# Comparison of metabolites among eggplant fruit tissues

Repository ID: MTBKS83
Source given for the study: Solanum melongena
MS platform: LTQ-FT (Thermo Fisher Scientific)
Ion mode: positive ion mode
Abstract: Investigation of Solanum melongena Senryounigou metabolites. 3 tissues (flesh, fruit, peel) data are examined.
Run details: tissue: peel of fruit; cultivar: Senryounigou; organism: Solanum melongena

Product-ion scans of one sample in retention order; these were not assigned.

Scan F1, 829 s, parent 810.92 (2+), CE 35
{666.14; 16 | 680.10; 56 | 681.10; 12 | 722.73; 15 | 736.60; 100 | 737.53; 24 | 788.63; 11 | 1164.62; 23 | 1165.60; 12 | 1221.61; 11}

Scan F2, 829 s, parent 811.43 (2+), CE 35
{665.90; 19 | 666.59; 16 | 680.13; 94 | 681.11; 20 | 722.40; 16 | 736.34; 99 | 737.13; 100 | 788.06; 29 | 1164.57; 33 | 1165.64; 20}

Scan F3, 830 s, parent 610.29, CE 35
{195.18; 16 | 236.22; 9 | 365.23; 10 | 368.18; 9 | 397.21; 99 | 398.30; 26 | 436.21; 11 | 448.22; 100 | 449.27; 25 | 577.32; 22}

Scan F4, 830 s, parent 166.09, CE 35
{120.07; 100 | 121.06; 9 | 149.00; 5}

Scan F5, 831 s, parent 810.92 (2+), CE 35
{665.84; 12 | 666.69; 11 | 679.90; 47 | 680.59; 27 | 736.67; 100 | 737.55; 17 | 788.20; 19 | 1065.57; 12 | 1164.58; 21 | 1165.55; 11}

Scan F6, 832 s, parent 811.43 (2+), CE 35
{666.11; 12 | 680.08; 53 | 681.06; 12 | 723.10; 10 | 736.62; 100 | 737.67; 30 | 788.20; 15 | 793.56; 10 | 1164.59; 16 | 1165.62; 14}

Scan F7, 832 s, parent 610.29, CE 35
{195.23; 15 | 236.19; 12 | 365.32; 13 | 368.28; 11 | 397.29; 98 | 398.28; 27 | 436.25; 12 | 448.25; 100 | 449.26; 25 | 577.39; 29}

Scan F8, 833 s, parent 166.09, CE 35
{120.06; 100 | 121.15; 9 | 149.06; 5}

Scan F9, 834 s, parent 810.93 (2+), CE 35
{666.12; 19 | 680.10; 80 | 681.05; 15 | 722.55; 16 | 736.60; 100 | 737.53; 27 | 787.84; 12 | 788.71; 12 | 1164.57; 24 | 1165.59; 14}

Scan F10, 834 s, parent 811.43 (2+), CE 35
{666.10; 22 | 679.84; 40 | 680.57; 31 | 722.70; 17 | 736.67; 100 | 737.59; 19 | 788.14; 16 | 1065.52; 12 | 1164.56; 17 | 1165.58; 10}

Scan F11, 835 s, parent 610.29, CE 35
{195.14; 14 | 236.22; 8 | 365.28; 12 | 397.30; 100 | 398.32; 25 | 436.33; 11 | 448.27; 98 | 449.32; 23 | 577.29; 23 | 578.30; 8}

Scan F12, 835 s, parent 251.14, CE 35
{89.05; 23 | 114.08; 6 | 115.13; 4 | 163.09; 8 | 174.22; 5 | 192.23; 10 | 207.23; 7 | 233.06; 4 | 234.17; 100 | 235.29; 13}

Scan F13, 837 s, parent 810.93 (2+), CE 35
{666.12; 17 | 679.80; 27 | 680.60; 35 | 722.64; 19 | 736.63; 100 | 737.56; 18 | 788.21; 19 | 1065.54; 9 | 1164.58; 20 | 1165.65; 13}

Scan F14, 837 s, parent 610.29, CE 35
{195.14; 16 | 236.26; 9 | 365.17; 15 | 368.21; 11 | 397.28; 100 | 398.33; 24 | 436.29; 15 | 448.29; 87 | 449.31; 25 | 577.33; 22}

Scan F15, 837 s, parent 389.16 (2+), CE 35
{264.46; 6 | 273.43; 11 | 315.90; 28 | 316.79; 3 | 324.65; 100 | 325.36; 35 | 351.91; 29 | 357.92; 3 | 381.05; 3 | 470.31; 5}

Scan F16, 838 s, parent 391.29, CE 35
{149.06; 77 | 167.16; 16 | 260.79; 5 | 279.04; 21 | 316.32; 19 | 325.14; 100 | 325.88; 32 | 352.18; 16 | 352.92; 5 | 358.12; 5}

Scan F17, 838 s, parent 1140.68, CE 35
{1010.52; 5 | 1053.86; 5 | 1081.61; 100 | 1082.61; 52 | 1083.66; 15 | 1084.71; 5 | 1111.90; 4 | 1121.63; 39 | 1122.66; 23 | 1123.81; 9}

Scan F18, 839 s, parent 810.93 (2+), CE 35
{665.87; 13 | 666.60; 14 | 679.84; 35 | 680.62; 38 | 722.62; 12 | 736.62; 100 | 737.45; 21 | 788.08; 18 | 793.12; 12 | 1164.54; 20}

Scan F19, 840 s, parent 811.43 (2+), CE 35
{666.12; 17 | 680.12; 65 | 681.15; 17 | 722.79; 18 | 736.62; 100 | 737.49; 26 | 788.17; 20 | 1164.56; 19 | 1165.48; 9 | 1221.67; 9}

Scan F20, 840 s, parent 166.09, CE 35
{120.06; 100 | 121.09; 9 | 149.03; 4}

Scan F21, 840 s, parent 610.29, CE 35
{195.22; 15 | 368.23; 11 | 396.58; 10 | 397.29; 100 | 398.26; 17 | 436.13; 13 | 448.29; 99 | 449.30; 22 | 577.33; 23 | 578.33; 9}

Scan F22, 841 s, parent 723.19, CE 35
{321.21; 8 | 351.13; 8 | 353.15; 100 | 371.09; 9 | 428.22; 9 | 513.00; 24 | 531.07; 14 | 687.20; 8 | 703.63; 8 | 705.07; 63}

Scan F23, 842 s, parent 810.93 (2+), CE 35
{666.63; 11 | 680.11; 79 | 681.09; 15 | 722.73; 22 | 736.62; 100 | 737.55; 23 | 788.09; 19 | 1164.56; 23 | 1165.59; 12 | 1221.55; 10}

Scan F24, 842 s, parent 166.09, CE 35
{120.13; 100 | 121.11; 9 | 149.06; 4}

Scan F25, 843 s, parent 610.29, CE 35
{195.21; 14 | 236.27; 8 | 365.21; 15 | 368.22; 11 | 397.33; 100 | 398.28; 28 | 436.22; 16 | 448.29; 98 | 449.29; 22 | 577.27; 24}

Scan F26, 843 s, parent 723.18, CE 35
{264.98; 5 | 295.20; 6 | 350.48; 6 | 353.05; 100 | 495.33; 13 | 498.15; 8 | 513.15; 8 | 573.40; 6 | 687.28; 5 | 705.10; 36}

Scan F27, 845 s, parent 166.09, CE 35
{120.12; 100 | 121.12; 9 | 149.03; 5}

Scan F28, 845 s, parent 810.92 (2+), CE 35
{665.84; 19 | 666.58; 16 | 679.85; 62 | 680.56; 57 | 722.59; 24 | 736.37; 100 | 737.07; 85 | 788.09; 21 | 1164.64; 30 | 1221.58; 18}

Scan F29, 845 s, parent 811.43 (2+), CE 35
{666.16; 14 | 680.05; 55 | 681.05; 14 | 722.63; 13 | 736.69; 100 | 737.65; 16 | 788.10; 14 | 1065.48; 8 | 1164.61; 17 | 1165.62; 10}

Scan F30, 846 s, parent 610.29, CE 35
{195.22; 18 | 365.36; 14 | 368.41; 12 | 397.33; 98 | 398.40; 24 | 436.16; 18 | 448.29; 100 | 449.34; 26 | 577.33; 23 | 578.37; 7}

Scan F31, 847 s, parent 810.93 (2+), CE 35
{666.14; 21 | 680.10; 62 | 681.11; 11 | 722.52; 14 | 736.60; 100 | 737.59; 19 | 788.17; 21 | 793.08; 8 | 1164.59; 16 | 1165.49; 11}

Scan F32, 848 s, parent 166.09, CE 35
{120.10; 100 | 121.10; 9 | 148.95; 5}

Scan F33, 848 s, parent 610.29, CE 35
{195.09; 14 | 365.27; 14 | 368.15; 10 | 397.33; 100 | 398.33; 20 | 436.20; 13 | 448.32; 89 | 449.30; 25 | 577.36; 23 | 578.42; 8}

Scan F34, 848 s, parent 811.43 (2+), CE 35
{666.12; 22 | 680.14; 57 | 681.12; 13 | 722.67; 14 | 736.68; 100 | 737.68; 17 | 788.17; 24 | 1065.50; 9 | 1164.66; 17 | 1165.63; 9}

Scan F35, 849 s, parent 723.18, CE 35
{320.97; 7 | 351.11; 16 | 353.16; 100 | 476.08; 11 | 513.19; 20 | 531.06; 12 | 548.78; 15 | 668.03; 9 | 691.11; 8 | 705.07; 54}

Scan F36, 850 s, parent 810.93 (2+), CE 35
{666.09; 20 | 680.13; 63 | 681.10; 10 | 722.67; 18 | 736.64; 100 | 737.60; 21 | 788.14; 17 | 1164.62; 20 | 1165.64; 12 | 1221.63; 10}

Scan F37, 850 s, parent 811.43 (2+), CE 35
{666.07; 16 | 680.10; 60 | 681.19; 18 | 722.66; 13 | 736.68; 100 | 737.56; 20 | 788.20; 14 | 1164.63; 18 | 1165.58; 11 | 1221.57; 9}

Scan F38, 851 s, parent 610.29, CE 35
{195.15; 15 | 365.25; 13 | 368.36; 9 | 397.30; 100 | 398.28; 28 | 436.21; 11 | 448.30; 92 | 449.32; 25 | 577.31; 20 | 578.27; 8}

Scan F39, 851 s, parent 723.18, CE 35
{321.03; 14 | 335.16; 16 | 353.23; 69 | 495.15; 13 | 502.94; 15 | 513.26; 11 | 626.80; 9 | 680.31; 11 | 688.45; 12 | 705.02; 100}

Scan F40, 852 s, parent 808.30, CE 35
{291.12; 20 | 308.96; 31 | 484.18; 100 | 485.25; 17 | 735.34; 22 | 780.36; 11 | 783.66; 12 | 790.37; 21 | 791.37; 14 | 795.30; 15}

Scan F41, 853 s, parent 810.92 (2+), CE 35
{666.11; 16 | 680.24; 67 | 722.67; 18 | 736.64; 100 | 737.57; 21 | 788.06; 21 | 1065.43; 7 | 1164.62; 19 | 1165.57; 10 | 1221.55; 10}

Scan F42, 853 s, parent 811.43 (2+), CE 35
{665.82; 13 | 666.55; 19 | 680.10; 88 | 680.98; 18 | 722.68; 26 | 736.39; 84 | 737.10; 100 | 788.54; 17 | 1164.57; 26 | 1165.56; 14}

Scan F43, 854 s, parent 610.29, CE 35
{195.06; 18 | 236.25; 9 | 365.25; 13 | 368.10; 11 | 397.20; 100 | 398.24; 25 | 436.18; 16 | 448.20; 96 | 449.21; 24 | 577.32; 22}

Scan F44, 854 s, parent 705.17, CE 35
{353.10; 100 | 513.02; 97 | 542.82; 50 | 635.22; 65 | 638.38; 31 | 666.22; 25 | 668.63; 35 | 675.13; 39 | 687.05; 54 | 687.78; 82}

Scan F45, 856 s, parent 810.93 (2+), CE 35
{665.86; 9 | 666.58; 10 | 679.83; 32 | 680.53; 29 | 722.67; 16 | 736.61; 100 | 737.60; 19 | 788.07; 15 | 1164.59; 18 | 1165.56; 12}

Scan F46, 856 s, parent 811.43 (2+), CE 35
{666.08; 19 | 680.09; 61 | 681.11; 16 | 722.39; 9 | 723.15; 10 | 736.66; 100 | 737.40; 25 | 788.57; 14 | 1164.56; 23 | 1165.60; 11}

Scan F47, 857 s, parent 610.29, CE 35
{195.23; 16 | 365.32; 14 | 368.37; 8 | 397.28; 92 | 398.28; 19 | 436.33; 11 | 448.28; 100 | 449.29; 29 | 577.33; 19 | 578.29; 9}

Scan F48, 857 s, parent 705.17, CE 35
{334.31; 40 | 339.19; 62 | 353.17; 41 | 512.92; 100 | 641.16; 44 | 663.81; 49 | 666.77; 38 | 684.74; 42 | 688.38; 42 | 695.86; 31}

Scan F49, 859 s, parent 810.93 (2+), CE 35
{666.18; 16 | 680.05; 54 | 681.09; 14 | 722.59; 17 | 736.63; 100 | 737.46; 12 | 787.88; 9 | 1065.56; 11 | 1164.63; 17 | 1165.70; 11}

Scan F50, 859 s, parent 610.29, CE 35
{195.18; 15 | 365.26; 12 | 368.21; 11 | 397.29; 100 | 398.30; 23 | 436.19; 15 | 448.31; 100 | 449.30; 23 | 577.38; 25 | 578.37; 8}

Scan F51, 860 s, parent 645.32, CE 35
{262.28; 26 | 452.36; 13 | 470.37; 100 | 471.41; 26 | 550.49; 12 | 609.39; 21 | 610.50; 17 | 627.35; 74 | 628.37; 79 | 629.37; 17}

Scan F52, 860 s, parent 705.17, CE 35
{309.29; 17 | 363.24; 22 | 512.99; 100 | 607.81; 21 | 615.31; 17 | 631.77; 20 | 687.17; 36 | 688.25; 28 | 689.55; 48 | 691.61; 29}

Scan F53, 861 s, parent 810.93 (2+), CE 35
{666.58; 19 | 680.16; 87 | 681.09; 17 | 722.74; 24 | 736.48; 100 | 737.09; 75 | 788.10; 29 | 1065.51; 15 | 1164.65; 28 | 1165.65; 17}

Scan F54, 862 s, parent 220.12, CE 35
{72.11; 3 | 90.10; 40 | 91.15; 1 | 116.14; 6 | 174.16; 6 | 175.23; 1 | 184.11; 32 | 185.11; 3 | 202.14; 100 | 203.23; 9}

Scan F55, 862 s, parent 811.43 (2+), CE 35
{666.16; 14 | 680.08; 54 | 681.10; 9 | 722.65; 16 | 736.64; 100 | 737.67; 21 | 787.87; 8 | 788.61; 8 | 1164.56; 17 | 1165.62; 10}

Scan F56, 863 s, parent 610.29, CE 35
{195.15; 15 | 236.23; 8 | 365.25; 11 | 368.33; 10 | 397.28; 100 | 398.31; 23 | 436.23; 12 | 448.30; 92 | 449.30; 20 | 577.36; 23}

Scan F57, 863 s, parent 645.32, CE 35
{262.28; 27 | 452.34; 12 | 470.34; 98 | 471.40; 21 | 487.30; 12 | 609.42; 39 | 610.52; 13 | 627.35; 100 | 628.40; 75 | 629.34; 22}

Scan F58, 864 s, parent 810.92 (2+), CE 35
{665.83; 24 | 680.05; 100 | 681.12; 15 | 722.70; 23 | 736.35; 93 | 737.19; 96 | 788.11; 30 | 1065.54; 15 | 1164.61; 27 | 1165.58; 17}

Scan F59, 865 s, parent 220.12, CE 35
{72.03; 3 | 90.14; 40 | 91.21; 1 | 116.10; 5 | 166.24; 1 | 174.18; 4 | 184.10; 28 | 185.18; 3 | 202.16; 100 | 203.25; 9}

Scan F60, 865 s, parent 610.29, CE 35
{195.16; 16 | 365.34; 14 | 368.25; 11 | 397.21; 100 | 398.24; 24 | 436.20; 12 | 448.26; 94 | 449.27; 27 | 577.29; 21 | 578.35; 9}
